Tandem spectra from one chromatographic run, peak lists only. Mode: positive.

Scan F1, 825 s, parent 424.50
Ion at 414.2978, int. 100 | Ion at 416.3078, int. 47 | Ion at 387.1762, int. 45 | Ion at 409.1660, int. 40 | Ion at 415.3018, int. 26 | Ion at 412.2923, int. 23 | Ion at 105.0685, int. 18 | Ion at 388.1789, int. 14 | Ion at 121.0637, int. 14 | Ion at 339.2679, int. 14 | Ion at 321.2540, int. 13 | Ion at 411.1775, int. 13 | Ion at 413.2949, int. 13 | Ion at 341.2776, int. 12 | Ion at 417.3148, int. 11 | Ion at 267.1212, int. 11 | Ion at 410.1793, int. 11 | Ion at 384.0811, int. 11 | Ion at 147.0637, int. 10 | Ion at 419.2465, int. 10 | Ion at 407.1880, int. 10 | Ion at 416.1737, int. 9 | Ion at 401.1662, int. 9 | Ion at 421.2538, int. 9 | Ion at 417.2240, int. 8 | Ion at 228.0614, int. 8 | Ion at 277.2220, int. 7 | Ion at 185.1275, int. 7.

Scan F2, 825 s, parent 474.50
Ion at 427.2846, int. 100 | Ion at 445.2977, int. 69 | Ion at 341.0193, int. 34 | Ion at 428.2905, int. 32 | Ion at 445.1237, int. 28 | Ion at 470.2599, int. 24 | Ion at 429.0938, int. 23 | Ion at 454.3006, int. 22 | Ion at 461.3245, int. 22 | Ion at 446.3016, int. 21 | Ion at 464.2796, int. 21 | Ion at 463.2937, int. 17 | Ion at 383.2930, int. 16 | Ion at 455.2299, int. 14 | Ion at 221.0857, int. 14 | Ion at 342.0208, int. 13 | Ion at 450.3203, int. 12 | Ion at 447.1305, int. 12 | Ion at 431.0898, int. 11 | Ion at 385.3083, int. 11 | Ion at 446.1173, int. 11 | Ion at 462.1487, int. 11 | Ion at 207.0364, int. 11 | Ion at 228.1981, int. 11 | Ion at 455.3077, int. 11 | Ion at 147.0671, int. 10 | Ion at 465.2735, int. 10 | Ion at 429.2891, int. 10.

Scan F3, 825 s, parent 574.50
Ion at 357.2769, int. 100 | Ion at 464.2833, int. 73 | Ion at 470.2650, int. 61 | Ion at 551.3205, int. 40 | Ion at 568.2268, int. 36 | Ion at 557.2565, int. 35 | Ion at 563.2582, int. 34 | Ion at 555.2951, int. 32 | Ion at 454.2961, int. 32 | Ion at 571.2749, int. 30 | Ion at 465.2844, int. 29 | Ion at 563.3325, int. 28 | Ion at 375.2895, int. 28 | Ion at 464.1822, int. 26 | Ion at 315.0546, int. 25 | Ion at 533.3022, int. 25 | Ion at 313.1564, int. 25 | Ion at 569.2533, int. 25 | Ion at 559.2688, int. 24 | Ion at 358.2839, int. 24 | Ion at 452.1519, int. 24 | Ion at 565.2320, int. 22 | Ion at 221.0815, int. 22 | Ion at 554.3424, int. 21 | Ion at 339.2710, int. 21 | Ion at 471.2677, int. 20 | Ion at 455.0999, int. 20 | Ion at 551.2284, int. 20.

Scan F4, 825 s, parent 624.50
Ion at 299.1396, int. 100 | Ion at 610.1865, int. 47 | Ion at 607.2858, int. 40 | Ion at 428.3156, int. 36 | Ion at 383.3315, int. 36 | Ion at 611.1867, int. 35 | Ion at 416.3168, int. 34 | Ion at 429.1663, int. 32 | Ion at 355.0703, int. 30 | Ion at 617.2645, int. 27 | Ion at 613.3038, int. 27 | Ion at 427.1503, int. 26 | Ion at 608.2898, int. 26 | Ion at 446.3284, int. 24 | Ion at 612.1872, int. 24 | Ion at 300.1421, int. 23 | Ion at 606.1826, int. 19 | Ion at 397.0835, int. 18 | Ion at 619.2804, int. 18 | Ion at 601.2872, int. 18 | Ion at 603.2019, int. 14 | Ion at 616.2403, int. 14 | Ion at 301.1304, int. 14 | Ion at 613.4048, int. 14 | Ion at 434.3281, int. 14 | Ion at 608.1456, int. 13 | Ion at 596.2791, int. 13 | Ion at 605.2892, int. 13.

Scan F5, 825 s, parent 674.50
Ion at 671.2098, int. 100 | Ion at 672.2123, int. 47 | Ion at 651.3494, int. 43 | Ion at 657.2319, int. 26 | Ion at 660.3082, int. 25 | Ion at 652.3535, int. 22 | Ion at 467.1212, int. 18 | Ion at 658.2346, int. 15 | Ion at 655.2435, int. 14 | Ion at 668.2802, int. 12 | Ion at 661.2972, int. 12 | Ion at 663.3062, int. 10 | Ion at 665.2429, int. 10 | Ion at 665.3281, int. 9 | Ion at 466.1071, int. 9 | Ion at 669.3829, int. 8 | Ion at 659.2437, int. 8 | Ion at 429.0847, int. 8 | Ion at 662.3307, int. 8 | Ion at 468.1178, int. 7 | Ion at 657.3364, int. 7 | Ion at 366.1349, int. 7 | Ion at 204.0880, int. 7 | Ion at 660.4337, int. 7 | Ion at 653.3682, int. 7 | Ion at 659.3328, int. 6 | Ion at 451.1478, int. 6 | Ion at 373.0742, int. 6.

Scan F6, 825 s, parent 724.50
Ion at 703.2121, int. 100 | Ion at 721.3453, int. 63 | Ion at 711.3895, int. 38 | Ion at 715.3287, int. 38 | Ion at 703.3328, int. 35 | Ion at 702.3251, int. 35 | Ion at 702.4023, int. 34 | Ion at 593.2756, int. 34 | Ion at 705.2000, int. 33 | Ion at 701.3508, int. 33 | Ion at 709.3004, int. 32 | Ion at 706.3729, int. 30 | Ion at 704.2164, int. 29 | Ion at 706.6507, int. 29 | Ion at 713.3381, int. 26 | Ion at 716.3232, int. 26 | Ion at 706.2131, int. 26 | Ion at 718.1785, int. 25 | Ion at 717.3600, int. 24 | Ion at 710.3892, int. 24 | Ion at 704.3865, int. 24 | Ion at 500.1197, int. 23 | Ion at 675.3029, int. 22 | Ion at 701.2742, int. 22 | Ion at 701.4030, int. 22 | Ion at 699.2147, int. 22 | Ion at 689.3378, int. 22 | Ion at 120.0808, int. 21.

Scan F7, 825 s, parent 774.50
Ion at 765.3684, int. 100 | Ion at 120.0798, int. 81 | Ion at 771.4427, int. 74 | Ion at 159.0909, int. 74 | Ion at 758.2254, int. 69 | Ion at 129.1020, int. 67 | Ion at 772.1848, int. 52 | Ion at 684.3707, int. 52 | Ion at 753.3723, int. 51 | Ion at 766.0573, int. 51 | Ion at 764.4435, int. 45 | Ion at 683.8762, int. 44 | Ion at 70.0641, int. 42 | Ion at 762.4511, int. 41 | Ion at 770.0145, int. 40 | Ion at 763.3846, int. 39 | Ion at 760.2241, int. 39 | Ion at 759.2473, int. 39 | Ion at 762.8907, int. 38 | Ion at 758.5389, int. 38 | Ion at 761.5850, int. 38 | Ion at 625.3418, int. 38 | Ion at 761.3071, int. 37 | Ion at 763.5929, int. 36 | Ion at 772.3739, int. 35 | Ion at 130.0615, int. 34 | Ion at 417.1856, int. 33 | Ion at 769.6545, int. 33.

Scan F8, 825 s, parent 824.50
Ion at 809.4114, int. 100 | Ion at 120.0805, int. 98 | Ion at 159.0914, int. 94 | Ion at 129.1020, int. 80 | Ion at 811.3832, int. 68 | Ion at 821.4211, int. 67 | Ion at 805.4425, int. 63 | Ion at 807.4067, int. 63 | Ion at 762.9026, int. 58 | Ion at 70.0642, int. 54 | Ion at 819.9524, int. 53 | Ion at 807.9599, int. 52 | Ion at 763.4130, int. 52 | Ion at 86.0951, int. 52 | Ion at 776.3759, int. 49 | Ion at 805.6919, int. 49 | Ion at 803.3137, int. 47 | Ion at 804.2971, int. 47 | Ion at 806.0823, int. 46 | Ion at 810.4270, int. 46 | Ion at 810.1741, int. 45 | Ion at 684.3681, int. 45 | Ion at 804.4314, int. 43 | Ion at 779.4049, int. 41 | Ion at 764.4048, int. 40 | Ion at 822.4622, int. 39 | Ion at 816.3218, int. 39 | Ion at 804.5219, int. 39.

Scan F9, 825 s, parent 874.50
Ion at 120.0802, int. 100 | Ion at 129.1019, int. 75 | Ion at 853.4221, int. 75 | Ion at 159.0912, int. 68 | Ion at 86.0968, int. 60 | Ion at 854.3943, int. 57 | Ion at 864.4645, int. 52 | Ion at 856.8676, int. 50 | Ion at 366.1412, int. 50 | Ion at 856.7020, int. 47 | Ion at 855.4587, int. 46 | Ion at 762.8964, int. 45 | Ion at 856.4703, int. 44 | Ion at 869.4265, int. 42 | Ion at 863.5725, int. 42 | Ion at 859.4418, int. 41 | Ion at 853.1667, int. 40 | Ion at 859.2368, int. 39 | Ion at 70.0655, int. 38 | Ion at 416.2037, int. 38.

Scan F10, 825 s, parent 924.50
Ion at 910.7925, int. 100 | Ion at 912.0192, int. 100 | Ion at 909.4877, int. 84 | Ion at 914.4074, int. 83 | Ion at 366.1425, int. 77 | Ion at 913.3300, int. 75 | Ion at 908.0152, int. 75 | Ion at 204.0877, int. 75 | Ion at 657.2327, int. 69 | Ion at 910.6659, int. 64 | Ion at 120.0824, int. 61 | Ion at 914.1161, int. 57 | Ion at 911.4470, int. 57 | Ion at 129.1035, int. 54 | Ion at 912.2072, int. 52 | Ion at 907.4955, int. 52 | Ion at 910.4973, int. 51 | Ion at 159.0939, int. 50 | Ion at 908.0927, int. 50 | Ion at 907.7031, int. 49 | Ion at 903.4630, int. 48 | Ion at 906.7809, int. 48 | Ion at 905.9819, int. 48 | Ion at 914.8194, int. 47 | Ion at 907.8956, int. 47 | Ion at 913.8188, int. 46 | Ion at 905.8138, int. 44 | Ion at 864.2405, int. 43.

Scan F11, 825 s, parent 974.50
Ion at 972.0056, int. 100 | Ion at 366.1432, int. 87 | Ion at 657.2422, int. 74 | Ion at 970.6494, int. 56 | Ion at 972.1381, int. 53 | Ion at 416.2158, int. 51 | Ion at 204.0877, int. 48 | Ion at 971.8467, int. 47 | Ion at 972.2825, int. 45 | Ion at 970.5258, int. 43 | Ion at 964.1292, int. 38 | Ion at 960.8423, int. 35 | Ion at 969.0055, int. 33 | Ion at 120.0813, int. 32 | Ion at 968.5000, int. 31 | Ion at 274.0931, int. 31 | Ion at 138.0568, int. 31 | Ion at 967.3860, int. 29 | Ion at 969.3065, int. 29 | Ion at 959.0250, int. 29 | Ion at 965.8527, int. 28 | Ion at 958.4459, int. 28.

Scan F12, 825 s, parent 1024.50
Ion at 1006.8093, int. 100 | Ion at 366.1447, int. 88 | Ion at 657.2366, int. 84 | Ion at 1008.2761, int. 73 | Ion at 1008.1595, int. 60 | Ion at 204.0885, int. 50 | Ion at 1013.3683, int. 48 | Ion at 1003.7590, int. 46 | Ion at 1005.1482, int. 45 | Ion at 1005.2263, int. 45 | Ion at 1007.5710, int. 43 | Ion at 1009.5594, int. 43 | Ion at 1003.9374, int. 42 | Ion at 1008.7826, int. 41 | Ion at 1005.3552, int. 39 | Ion at 1005.0555, int. 39 | Ion at 1013.0021, int. 38 | Ion at 658.2394, int. 38 | Ion at 1021.5534, int. 37 | Ion at 138.0552, int. 37 | Ion at 274.0943, int. 35 | Ion at 1006.6664, int. 35 | Ion at 1008.6365, int. 35 | Ion at 1022.2278, int. 35 | Ion at 1009.2078, int. 35 | Ion at 1006.4891, int. 34 | Ion at 1000.0356, int. 34 | Ion at 1012.1382, int. 33.

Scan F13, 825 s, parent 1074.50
Ion at 366.1392, int. 100 | Ion at 657.2311, int. 90 | Ion at 204.0858, int. 57 | Ion at 1058.3822, int. 45 | Ion at 1054.6014, int. 43 | Ion at 1062.9323, int. 40 | Ion at 416.2176, int. 40 | Ion at 274.0939, int. 40 | Ion at 1070.5480, int. 39 | Ion at 1059.5812, int. 38 | Ion at 1057.2468, int. 38 | Ion at 1061.3474, int. 38.

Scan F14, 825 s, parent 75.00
Ion at 59.0473, int. 100 | Ion at 61.0307, int. 20 | Ion at 53.0011, int. 12 | Ion at 69.0427, int. 7 | Ion at 60.0782, int. 7 | Ion at 70.0625, int. 6 | Ion at 51.0217, int. 6 | Ion at 53.0366, int. 5 | Ion at 60.0460, int. 5 | Ion at 55.0533, int. 3 | Ion at 57.0317, int. 3.

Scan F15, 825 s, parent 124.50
Ion at 58.0642, int. 100 | Ion at 118.0851, int. 98 | Ion at 59.0475, int. 82 | Ion at 121.0273, int. 67 | Ion at 65.0371, int. 36 | Ion at 109.0753, int. 27 | Ion at 91.0534, int. 27 | Ion at 72.0786, int. 26 | Ion at 103.0525, int. 24 | Ion at 122.0625, int. 24 | Ion at 109.0102, int. 22 | Ion at 79.0547, int. 22 | Ion at 77.0362, int. 22 | Ion at 73.0650, int. 21 | Ion at 59.0706, int. 18 | Ion at 61.0383, int. 18 | Ion at 84.0809, int. 16 | Ion at 93.0613, int. 16 | Ion at 93.0359, int. 16 | Ion at 115.0845, int. 15 | Ion at 55.0550, int. 14 | Ion at 53.0395, int. 14 | Ion at 83.0502, int. 13 | Ion at 51.0217, int. 13 | Ion at 67.0526, int. 12 | Ion at 116.0669, int. 11 | Ion at 92.0463, int. 11 | Ion at 89.0416, int. 11.

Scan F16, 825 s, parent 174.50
Ion at 163.0411, int. 100 | Ion at 149.0236, int. 97 | Ion at 135.1055, int. 64 | Ion at 135.0444, int. 54 | Ion at 158.1536, int. 51 | Ion at 161.0930, int. 49 | Ion at 115.0563, int. 45 | Ion at 162.1163, int. 44 | Ion at 77.0373, int. 36 | Ion at 91.0546, int. 35 | Ion at 170.0971, int. 35 | Ion at 169.0819, int. 34 | Ion at 134.0361, int. 32 | Ion at 106.0472, int. 32 | Ion at 171.1471, int. 31 | Ion at 168.1013, int. 31 | Ion at 139.1109, int. 31 | Ion at 153.1232, int. 30 | Ion at 133.1015, int. 29 | Ion at 159.0701, int. 29 | Ion at 93.0538, int. 29 | Ion at 163.1359, int. 28 | Ion at 151.1095, int. 27 | Ion at 120.0431, int. 26 | Ion at 150.0297, int. 26 | Ion at 79.0538, int. 25 | Ion at 152.1435, int. 25 | Ion at 120.0823, int. 24.

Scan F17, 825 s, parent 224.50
Ion at 175.1496, int. 100 | Ion at 149.0242, int. 61 | Ion at 95.0861, int. 61 | Ion at 193.1583, int. 56 | Ion at 211.1698, int. 50 | Ion at 81.0704, int. 43 | Ion at 109.1017, int. 42 | Ion at 67.0556, int. 39 | Ion at 55.0549, int. 28 | Ion at 205.1605, int. 27 | Ion at 133.0990, int. 22 | Ion at 163.0408, int. 22 | Ion at 93.0696, int. 22 | Ion at 83.0843, int. 21 | Ion at 119.0863, int. 20 | Ion at 194.1592, int. 17 | Ion at 69.0712, int. 17 | Ion at 123.1167, int. 17 | Ion at 137.0961, int. 16 | Ion at 151.1485, int. 16 | Ion at 176.1504, int. 16 | Ion at 79.0557, int. 16 | Ion at 149.1320, int. 15 | Ion at 91.0550, int. 15 | Ion at 159.0680, int. 15 | Ion at 212.0708, int. 12 | Ion at 135.1156, int. 12 | Ion at 217.1145, int. 11.

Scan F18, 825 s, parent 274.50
Ion at 149.0242, int. 100 | Ion at 201.0477, int. 42 | Ion at 150.0278, int. 13 | Ion at 266.1527, int. 13 | Ion at 237.1491, int. 9 | Ion at 205.0877, int. 6 | Ion at 202.0520, int. 5 | Ion at 250.1798, int. 5 | Ion at 239.1468, int. 4 | Ion at 173.0531, int. 4 | Ion at 270.2821, int. 4 | Ion at 121.0301, int. 4 | Ion at 221.1523, int. 3.

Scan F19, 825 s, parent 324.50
Ion at 240.2282, int. 100 | Ion at 162.0537, int. 86 | Ion at 320.3010, int. 52 | Ion at 134.0596, int. 45 | Ion at 317.2291, int. 39 | Ion at 269.1278, int. 37 | Ion at 318.2740, int. 36 | Ion at 315.1372, int. 36 | Ion at 301.1458, int. 35 | Ion at 199.1675, int. 34 | Ion at 241.2322, int. 33 | Ion at 289.1287, int. 32 | Ion at 85.0285, int. 29 | Ion at 308.2555, int. 29 | Ion at 305.2096, int. 28 | Ion at 271.1945, int. 28 | Ion at 306.1436, int. 28 | Ion at 321.1272, int. 27 | Ion at 297.2046, int. 27 | Ion at 303.1242, int. 26 | Ion at 112.8946, int. 24 | Ion at 151.1094, int. 24 | Ion at 316.2422, int. 23 | Ion at 295.2277, int. 22 | Ion at 135.0706, int. 22 | Ion at 314.1233, int. 22 | Ion at 315.2237, int. 22 | Ion at 283.1914, int. 21.

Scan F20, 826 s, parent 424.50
Ion at 414.2957, int. 100 | Ion at 409.1600, int. 42 | Ion at 415.2986, int. 35 | Ion at 387.1799, int. 35 | Ion at 416.3120, int. 31 | Ion at 105.0679, int. 28 | Ion at 412.2923, int. 26 | Ion at 339.2708, int. 19 | Ion at 121.0620, int. 17 | Ion at 388.1816, int. 14 | Ion at 321.2528, int. 13 | Ion at 410.1619, int. 13 | Ion at 341.0204, int. 13 | Ion at 417.3206, int. 12 | Ion at 161.1293, int. 12 | Ion at 383.3023, int. 11 | Ion at 223.1241, int. 11 | Ion at 227.1770, int. 11 | Ion at 384.0718, int. 11 | Ion at 267.1266, int. 10 | Ion at 203.1277, int. 10 | Ion at 366.2996, int. 10 | Ion at 391.2504, int. 10 | Ion at 239.1791, int. 10 | Ion at 159.1150, int. 9 | Ion at 337.2472, int. 9 | Ion at 393.2600, int. 9 | Ion at 213.1657, int. 9.

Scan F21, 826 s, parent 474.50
Ion at 427.2850, int. 100 | Ion at 445.2934, int. 82 | Ion at 341.0192, int. 54 | Ion at 383.2957, int. 41 | Ion at 428.2908, int. 35 | Ion at 470.2790, int. 31 | Ion at 445.1227, int. 28 | Ion at 446.2965, int. 26 | Ion at 454.3080, int. 24 | Ion at 414.2939, int. 23 | Ion at 455.2154, int. 21 | Ion at 464.2897, int. 21 | Ion at 429.0886, int. 17 | Ion at 429.2967, int. 17 | Ion at 207.0296, int. 17 | Ion at 321.2535, int. 17 | Ion at 223.1314, int. 16 | Ion at 461.3200, int. 16 | Ion at 453.2145, int. 15 | Ion at 456.3767, int. 14 | Ion at 228.1935, int. 14 | Ion at 452.3037, int. 14 | Ion at 446.1241, int. 14 | Ion at 430.0931, int. 13 | Ion at 369.1189, int. 12 | Ion at 201.1636, int. 12 | Ion at 471.2620, int. 12 | Ion at 461.2309, int. 12.

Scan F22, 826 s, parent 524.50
Ion at 414.3010, int. 100 | Ion at 281.0504, int. 62 | Ion at 519.2722, int. 58 | Ion at 450.3186, int. 41 | Ion at 415.3042, int. 36 | Ion at 432.3085, int. 36 | Ion at 503.3024, int. 33 | Ion at 520.2736, int. 33 | Ion at 515.2742, int. 19 | Ion at 282.0496, int. 18 | Ion at 147.0646, int. 18 | Ion at 513.2656, int. 17 | Ion at 521.2731, int. 17 | Ion at 415.0396, int. 15 | Ion at 503.1058, int. 15 | Ion at 283.0516, int. 14 | Ion at 512.2549, int. 14 | Ion at 504.3029, int. 13 | Ion at 433.3163, int. 13 | Ion at 518.2835, int. 13 | Ion at 339.2673, int. 12 | Ion at 267.1640, int. 11 | Ion at 321.2627, int. 11 | Ion at 505.1095, int. 11 | Ion at 331.2722, int. 10 | Ion at 299.0597, int. 10 | Ion at 509.2060, int. 10 | Ion at 221.0824, int. 10.

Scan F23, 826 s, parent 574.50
Ion at 557.2717, int. 100 | Ion at 357.2808, int. 98 | Ion at 470.2677, int. 87 | Ion at 464.2845, int. 68 | Ion at 555.3029, int. 56 | Ion at 569.3005, int. 48 | Ion at 568.2281, int. 45 | Ion at 563.2711, int. 44 | Ion at 454.2877, int. 43 | Ion at 313.1585, int. 42 | Ion at 452.1379, int. 42 | Ion at 560.3115, int. 41 | Ion at 558.2267, int. 38 | Ion at 571.2887, int. 38 | Ion at 303.1711, int. 37 | Ion at 464.1844, int. 36 | Ion at 554.3534, int. 36 | Ion at 565.2588, int. 36 | Ion at 533.3242, int. 34 | Ion at 559.3058, int. 33 | Ion at 564.2409, int. 33 | Ion at 561.2899, int. 32 | Ion at 299.1439, int. 31 | Ion at 551.3130, int. 30 | Ion at 567.2762, int. 30 | Ion at 381.1115, int. 30 | Ion at 560.2429, int. 30 | Ion at 383.3317, int. 29.

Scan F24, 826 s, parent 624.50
Ion at 299.1377, int. 100 | Ion at 429.1642, int. 39 | Ion at 427.1505, int. 34 | Ion at 300.1396, int. 29 | Ion at 428.3145, int. 24 | Ion at 301.1180, int. 18 | Ion at 383.3267, int. 17 | Ion at 610.1842, int. 15 | Ion at 607.2909, int. 14 | Ion at 416.3174, int. 14 | Ion at 355.0686, int. 12 | Ion at 327.1322, int. 12 | Ion at 428.1523, int. 10 | Ion at 613.3018, int. 9 | Ion at 515.2234, int. 9 | Ion at 430.1654, int. 8 | Ion at 383.1518, int. 7 | Ion at 446.3228, int. 7 | Ion at 619.2875, int. 7 | Ion at 401.3339, int. 7 | Ion at 429.3196, int. 7 | Ion at 285.1226, int. 7 | Ion at 255.1147, int. 7 | Ion at 411.1530, int. 7 | Ion at 286.1280, int. 7 | Ion at 399.1558, int. 6 | Ion at 616.2216, int. 6 | Ion at 612.1892, int. 6.

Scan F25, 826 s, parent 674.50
Ion at 671.2172, int. 100 | Ion at 672.2161, int. 49 | Ion at 651.3517, int. 24 | Ion at 467.1237, int. 22 | Ion at 657.2363, int. 17 | Ion at 652.3529, int. 13 | Ion at 660.3163, int. 13 | Ion at 466.1179, int. 12 | Ion at 655.2397, int. 11 | Ion at 373.0771, int. 11 | Ion at 653.3391, int. 8 | Ion at 421.1174, int. 7 | Ion at 656.2403, int. 6 | Ion at 658.2507, int. 5 | Ion at 661.3322, int. 5 | Ion at 468.1211, int. 5 | Ion at 663.2906, int. 5 | Ion at 465.1140, int. 4 | Ion at 665.3303, int. 4 | Ion at 659.3134, int. 4 | Ion at 662.3160, int. 4 | Ion at 665.2493, int. 4 | Ion at 451.1477, int. 4 | Ion at 366.1397, int. 3 | Ion at 656.3871, int. 3 | Ion at 484.2863, int. 3 | Ion at 658.3007, int. 3 | Ion at 670.2896, int. 3.

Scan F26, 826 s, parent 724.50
Ion at 703.2099, int. 100 | Ion at 709.3729, int. 47 | Ion at 715.3025, int. 45 | Ion at 704.2097, int. 45 | Ion at 717.2988, int. 42 | Ion at 706.3961, int. 39 | Ion at 708.3506, int. 38 | Ion at 499.1111, int. 33 | Ion at 714.2030, int. 26 | Ion at 705.2151, int. 26 | Ion at 702.2037, int. 26 | Ion at 710.4189, int. 24 | Ion at 701.3611, int. 24 | Ion at 717.4465, int. 23 | Ion at 709.1721, int. 23 | Ion at 721.3360, int. 23 | Ion at 701.2113, int. 22 | Ion at 714.4295, int. 22 | Ion at 120.0812, int. 20 | Ion at 708.1968, int. 20 | Ion at 719.2062, int. 19 | Ion at 712.3593, int. 19 | Ion at 702.3127, int. 19 | Ion at 706.1289, int. 18 | Ion at 719.3665, int. 18 | Ion at 691.1880, int. 18 | Ion at 159.0920, int. 17 | Ion at 669.1969, int. 16.

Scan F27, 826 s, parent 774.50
Ion at 763.3804, int. 100 | Ion at 765.3708, int. 98 | Ion at 120.0805, int. 90 | Ion at 129.1028, int. 79 | Ion at 758.2000, int. 76 | Ion at 159.0928, int. 75 | Ion at 86.0976, int. 73 | Ion at 751.3594, int. 70 | Ion at 767.3745, int. 66 | Ion at 766.4308, int. 65 | Ion at 754.3845, int. 65 | Ion at 757.3378, int. 63 | Ion at 130.0661, int. 62 | Ion at 399.1468, int. 60 | Ion at 761.3688, int. 58 | Ion at 764.3491, int. 58 | Ion at 768.4381, int. 56 | Ion at 764.4242, int. 56 | Ion at 769.4453, int. 55 | Ion at 759.3186, int. 55 | Ion at 762.1613, int. 54 | Ion at 758.6347, int. 54 | Ion at 768.3219, int. 53 | Ion at 760.2418, int. 53 | Ion at 719.3811, int. 51 | Ion at 772.1233, int. 51 | Ion at 726.9466, int. 49 | Ion at 768.6703, int. 49.

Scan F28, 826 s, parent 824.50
Ion at 120.0803, int. 100 | Ion at 803.2865, int. 98 | Ion at 159.0922, int. 95 | Ion at 763.4059, int. 85 | Ion at 129.1020, int. 78 | Ion at 809.4020, int. 70 | Ion at 366.1353, int. 62 | Ion at 805.7640, int. 60 | Ion at 820.3159, int. 59 | Ion at 627.3248, int. 57 | Ion at 811.3785, int. 56 | Ion at 802.3552, int. 56 | Ion at 819.5516, int. 56 | Ion at 814.4575, int. 55 | Ion at 807.0034, int. 55 | Ion at 803.4117, int. 55 | Ion at 783.4445, int. 54 | Ion at 806.6761, int. 53 | Ion at 762.9040, int. 53 | Ion at 819.4319, int. 52 | Ion at 796.4041, int. 49 | Ion at 814.1453, int. 48 | Ion at 806.7955, int. 47 | Ion at 822.4207, int. 46 | Ion at 773.4374, int. 46 | Ion at 217.0847, int. 46 | Ion at 822.2897, int. 44.

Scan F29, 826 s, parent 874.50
Ion at 856.6842, int. 100 | Ion at 120.0814, int. 98 | Ion at 129.1036, int. 77 | Ion at 855.6028, int. 73 | Ion at 159.0916, int. 72 | Ion at 86.0970, int. 68 | Ion at 857.5184, int. 59 | Ion at 861.4615, int. 55 | Ion at 783.4139, int. 54 | Ion at 856.4355, int. 53 | Ion at 872.8404, int. 51 | Ion at 864.4647, int. 50 | Ion at 868.9449, int. 50 | Ion at 852.9675, int. 49 | Ion at 854.3618, int. 49 | Ion at 855.5108, int. 48 | Ion at 762.9081, int. 48 | Ion at 869.4379, int. 46 | Ion at 842.0619, int. 46 | Ion at 859.4637, int. 46 | Ion at 416.2155, int. 46 | Ion at 863.9943, int. 45 | Ion at 859.0179, int. 45 | Ion at 854.4363, int. 45 | Ion at 864.2419, int. 44 | Ion at 865.4170, int. 44 | Ion at 854.5306, int. 44 | Ion at 853.1428, int. 43.

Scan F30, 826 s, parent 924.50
Ion at 909.3339, int. 100 | Ion at 910.6008, int. 91 | Ion at 909.5103, int. 90 | Ion at 910.7479, int. 88 | Ion at 909.4091, int. 82 | Ion at 129.1017, int. 81 | Ion at 657.2283, int. 79 | Ion at 120.0810, int. 79 | Ion at 912.5081, int. 78 | Ion at 366.1349, int. 75 | Ion at 914.3812, int. 74 | Ion at 910.8322, int. 71 | Ion at 910.2491, int. 70 | Ion at 913.4548, int. 66 | Ion at 909.2261, int. 66 | Ion at 914.5100, int. 66 | Ion at 921.9697, int. 66 | Ion at 912.0392, int. 63 | Ion at 910.4666, int. 58 | Ion at 863.9947, int. 57 | Ion at 909.8502, int. 57 | Ion at 888.6143, int. 57 | Ion at 922.3777, int. 57 | Ion at 913.1822, int. 56 | Ion at 913.7783, int. 55 | Ion at 885.4567, int. 55 | Ion at 908.1630, int. 55 | Ion at 274.0967, int. 54.

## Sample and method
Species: Homo sapiens
Instrument: TripleTOF 5600+
Study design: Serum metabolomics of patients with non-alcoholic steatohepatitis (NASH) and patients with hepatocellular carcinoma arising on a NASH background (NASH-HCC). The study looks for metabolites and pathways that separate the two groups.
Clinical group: NASH with hepatocellular carcinoma
Method: SWATH positive mode
Material: serum
Study: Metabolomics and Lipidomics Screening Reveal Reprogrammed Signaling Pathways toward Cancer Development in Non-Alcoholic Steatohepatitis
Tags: NASH, HCC, Cancer, Metabolomics
